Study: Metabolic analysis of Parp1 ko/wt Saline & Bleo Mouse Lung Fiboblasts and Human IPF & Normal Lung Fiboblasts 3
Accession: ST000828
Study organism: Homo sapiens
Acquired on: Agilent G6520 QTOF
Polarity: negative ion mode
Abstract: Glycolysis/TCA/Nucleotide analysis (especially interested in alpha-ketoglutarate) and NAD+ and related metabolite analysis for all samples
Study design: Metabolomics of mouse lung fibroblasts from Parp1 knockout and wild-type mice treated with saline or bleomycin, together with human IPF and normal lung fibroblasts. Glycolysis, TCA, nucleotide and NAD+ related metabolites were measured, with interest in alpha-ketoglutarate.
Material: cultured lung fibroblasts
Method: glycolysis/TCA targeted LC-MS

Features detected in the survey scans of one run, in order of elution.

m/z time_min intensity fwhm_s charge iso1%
790.521 3.28 9.5e2 8 - -
831.516 3.28 9.0e2 22 1 50
303.230 3.28 8.0e2 33 - -
286.102 3.28 6.9e2 18 - -
469.941 3.28 6.8e2 20 - -
137.035 3.28 6.6e2 10 - -
242.217 3.28 6.5e2 4 - -
849.551 3.28 6.4e2 12 - -
340.994 3.28 5.9e2 7 - -
833.529 3.30 1.1e3 21 1 58
124.046 3.30 6.3e2 7 - -
809.531 3.32 1.1e3 13 1 47
787.463 3.32 1.0e3 9 - -
528.307 3.32 6.8e2 20 - -
150.935 3.33 8.5e2 14 - -
437.283 3.35 1.4e3 22 - -
279.230 3.35 7.0e2 37 - -
763.463 3.35 6.6e2 7 - -
788.535 3.35 6.2e2 10 - -
757.499 3.37 8.9e2 18 1 57
347.009 3.37 8.9e2 41 - -
298.998 3.37 8.6e2 10 - -
779.503 3.37 6.0e2 8 - -
524.276 3.38 1.4e3 18 1 27
789.474 3.38 1.4e3 15 - -
783.514 3.38 1.1e3 15 1 56
738.510 3.38 9.1e2 8 - -
782.508 3.38 8.3e2 15 - -
526.292 3.38 7.8e2 15 - -
349.238 3.40 1.1e3 9 - -
450.274 3.40 1.0e3 6 - -
787.453 3.40 1.0e3 12 - -
116.073 3.40 5.8e2 28 - -
310.123 3.42 1.3e3 13 - -
230.090 3.42 7.8e2 29 - -
781.503 3.43 1.4e3 18 - -
439.283 3.43 8.2e2 18 - -
294.065 3.43 6.6e2 5 - -
395.246 3.45 1.3e3 17 - -
1005.015 3.45 6.2e2 44 - -
